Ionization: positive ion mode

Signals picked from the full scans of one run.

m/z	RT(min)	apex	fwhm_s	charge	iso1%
707.459	16.19	4.9e1	6	-	-
458.339	16.19	3.7e1	4	-	-
509.468	16.20	1.3e2	6	-	-
481.429	16.20	9.5e1	4	-	-
672.613	16.20	9.4e1	4	-	-
678.662	16.20	8.6e1	5	-	-
575.409	16.20	6.7e1	5	-	-
542.544	16.20	6.7e1	3	-	-
616.434	16.20	6.5e1	8	-	-
407.327	16.20	5.5e1	23	-	-
689.654	16.20	4.3e1	7	-	-
195.122	16.20	3.7e1	21	-	-
693.687	16.20	3.5e1	4	-	-
375.269	16.20	3.4e1	4	-	-
547.473	16.21	1.4e2	5	-	-
650.630	16.21	1.3e2	30	-	-
466.419	16.21	1.3e2	31	-	-
686.514	16.21	1.0e2	10	-	-
698.594	16.21	9.0e1	4	-	-
663.444	16.21	5.9e1	3	-	-
499.490	16.21	5.5e1	2	-	-
542.557	16.21	4.9e1	3	-	-
669.587	16.21	4.7e1	4	-	-
485.471	16.21	4.5e1	4	-	-
687.634	16.21	3.8e1	5	-	-
430.325	16.21	3.5e1	7	-	-
529.412	16.22	1.3e2	26	-	-
465.401	16.22	9.4e1	10	-	-
541.527	16.22	7.4e1	4	-	-
704.503	16.22	5.0e1	7	-	-
389.272	16.22	3.8e1	8	-	-
656.549	16.23	1.3e2	8	-	-
479.418	16.23	1.3e2	14	-	-
664.646	16.23	1.1e2	4	1	40
587.501	16.23	1.1e2	5	-	-
487.362	16.23	1.1e2	5	-	-
515.410	16.23	8.7e1	13	-	-
583.580	16.23	8.3e1	11	-	-
569.449	16.23	8.3e1	4	-	-
429.305	16.23	6.9e1	10	-	-
651.617	16.23	6.5e1	4	-	-
625.518	16.23	6.1e1	4	-	-
570.575	16.23	5.1e1	5	-	-
392.301	16.23	4.7e1	4	-	-
511.371	16.23	3.8e1	4	-	-
598.499	16.24	1.4e2	5	-	-
636.621	16.24	1.3e2	6	-	-
586.516	16.24	1.2e2	3	-	-
585.492	16.24	8.9e1	3	-	-
541.545	16.24	6.4e1	3	-	-
644.456	16.24	5.1e1	5	-	-
710.640	16.24	4.8e1	4	-	-
714.663	16.24	4.5e1	5	-	-
620.434	16.24	4.1e1	5	-	-
545.455	16.24	1.0e2	17	-	-
559.471	16.24	1.0e2	7	-	-
477.395	16.24	9.7e1	7	-	-
391.283	16.24	8.9e1	4	-	-
482.381	16.24	8.9e1	5	-	-
688.648	16.24	7.4e1	6	-	-
433.345	16.24	6.5e1	4	-	-
313.235	16.24	5.5e1	4	-	-
714.549	16.24	5.0e1	8	-	-
747.552	16.24	5.0e1	3	-	-
639.539	16.24	5.0e1	4	-	-
465.323	16.24	4.8e1	4	-	-
679.670	16.24	3.9e1	4	-	-
603.539	16.25	1.4e2	24	-	-
357.255	16.25	1.2e2	43	-	-
366.307	16.25	9.6e1	4	-	-
635.601	16.25	8.8e1	7	-	-
475.381	16.25	8.7e1	10	-	-
411.345	16.25	7.9e1	14	-	-
394.333	16.25	7.2e1	20	-	-
705.487	16.25	4.9e1	4	-	-
703.667	16.25	3.9e1	6	-	-
512.397	16.26	1.4e2	13	-	-
539.519	16.26	1.2e2	6	-	-
504.427	16.26	1.1e2	7	-	-
521.458	16.26	1.1e2	5	-	-
505.435	16.26	1.0e2	5	-	-
366.311	16.26	1.0e2	37	-	-
599.508	16.26	9.4e1	3	-	-
540.421	16.26	7.3e1	9	-	-
399.293	16.26	7.2e1	11	-	-
655.546	16.26	7.2e1	4	-	-
642.195	16.26	6.6e1	4	-	-
460.363	16.26	6.5e1	11	-	-
699.584	16.26	6.3e1	4	-	-
371.269	16.26	5.8e1	3	-	-
791.573	16.26	4.0e1	6	-	-
732.702	16.26	3.9e1	6	-	-
563.503	16.27	1.4e2	3	-	-
533.467	16.27	1.1e2	19	-	-
616.447	16.27	9.3e1	17	-	-
473.361	16.27	9.1e1	5	-	-
643.192	16.27	6.9e1	3	-	-
569.460	16.27	6.1e1	6	-	-
368.299	16.27	5.1e1	12	-	-
353.283	16.27	5.1e1	25	-	-
